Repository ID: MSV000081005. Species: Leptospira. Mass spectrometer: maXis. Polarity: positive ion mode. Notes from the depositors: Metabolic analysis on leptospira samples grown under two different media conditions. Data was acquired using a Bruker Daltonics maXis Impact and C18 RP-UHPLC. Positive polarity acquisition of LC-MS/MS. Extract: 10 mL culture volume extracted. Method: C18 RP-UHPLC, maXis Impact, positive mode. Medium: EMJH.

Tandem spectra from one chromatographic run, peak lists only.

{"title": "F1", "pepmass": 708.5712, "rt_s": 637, "msms": {"311.314": 1.00, "309.298": 0.92, "312.319": 0.21, "310.303": 0.20, "133.095": 0.04, "705.020": 0.03, "705.522": 0.03, "313.321": 0.03, "265.269": 0.02, "95.091": 0.02}}

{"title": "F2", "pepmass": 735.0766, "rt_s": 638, "msms": {"311.315": 1.00, "309.299": 0.85, "312.317": 0.26, "310.302": 0.24, "577.553": 0.09, "164.019": 0.08, "599.538": 0.07, "120.973": 0.07, "337.333": 0.05, "133.095": 0.05}}

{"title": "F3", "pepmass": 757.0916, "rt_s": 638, "msms": {"311.315": 1.00, "309.299": 0.99, "184.086": 0.31, "310.303": 0.28, "312.318": 0.19, "89.065": 0.09, "133.095": 0.05, "757.090": 0.05, "157.134": 0.04, "177.122": 0.04}}

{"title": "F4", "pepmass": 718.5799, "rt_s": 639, "msms": {"577.554": 1.00, "578.558": 0.45, "715.541": 0.22, "716.045": 0.15, "309.299": 0.12, "716.542": 0.11, "715.033": 0.11, "579.560": 0.09, "282.297": 0.07, "265.270": 0.06}}

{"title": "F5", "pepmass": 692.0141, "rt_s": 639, "msms": {"692.014": 1.00, "311.314": 0.92, "309.299": 0.82, "312.318": 0.20, "310.304": 0.19, "283.282": 0.03, "265.269": 0.03, "313.321": 0.03, "689.485": 0.03, "135.127": 0.03}}

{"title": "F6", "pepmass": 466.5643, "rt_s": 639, "msms": {"466.564": 1.00, "214.268": 0.02, "464.376": 0.02, "242.296": 0.02, "71.090": 0.01}}

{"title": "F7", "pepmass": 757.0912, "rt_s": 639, "msms": {"311.314": 1.00, "309.299": 0.91, "184.086": 0.35, "312.319": 0.26, "310.304": 0.23, "133.095": 0.05, "691.507": 0.05, "757.091": 0.05, "313.320": 0.04, "727.038": 0.04}}

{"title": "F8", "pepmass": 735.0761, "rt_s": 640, "msms": {"311.314": 1.00, "309.299": 0.94, "312.318": 0.23, "310.302": 0.21, "164.018": 0.08, "577.555": 0.06, "133.093": 0.05, "599.542": 0.05, "697.520": 0.05, "337.334": 0.05}}

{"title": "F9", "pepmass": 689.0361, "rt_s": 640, "msms": {"311.314": 1.00, "309.299": 0.91, "312.319": 0.25, "310.304": 0.19, "685.530": 0.07, "686.031": 0.06, "686.524": 0.04, "133.094": 0.03, "283.283": 0.03, "265.269": 0.03}}

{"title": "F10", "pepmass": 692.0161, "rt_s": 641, "msms": {"692.014": 1.00, "311.315": 0.84, "309.299": 0.76, "312.318": 0.19, "310.304": 0.13, "689.488": 0.03, "265.271": 0.03, "313.320": 0.03, "109.107": 0.02, "121.110": 0.02}}

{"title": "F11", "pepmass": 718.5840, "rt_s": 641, "msms": {"577.555": 1.00, "578.558": 0.43, "715.542": 0.30, "716.045": 0.25, "309.299": 0.14, "716.543": 0.10, "579.565": 0.09, "337.332": 0.08, "265.270": 0.07, "282.299": 0.06}}

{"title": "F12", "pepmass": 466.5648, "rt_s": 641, "msms": {"466.564": 1.00, "214.266": 0.02}}
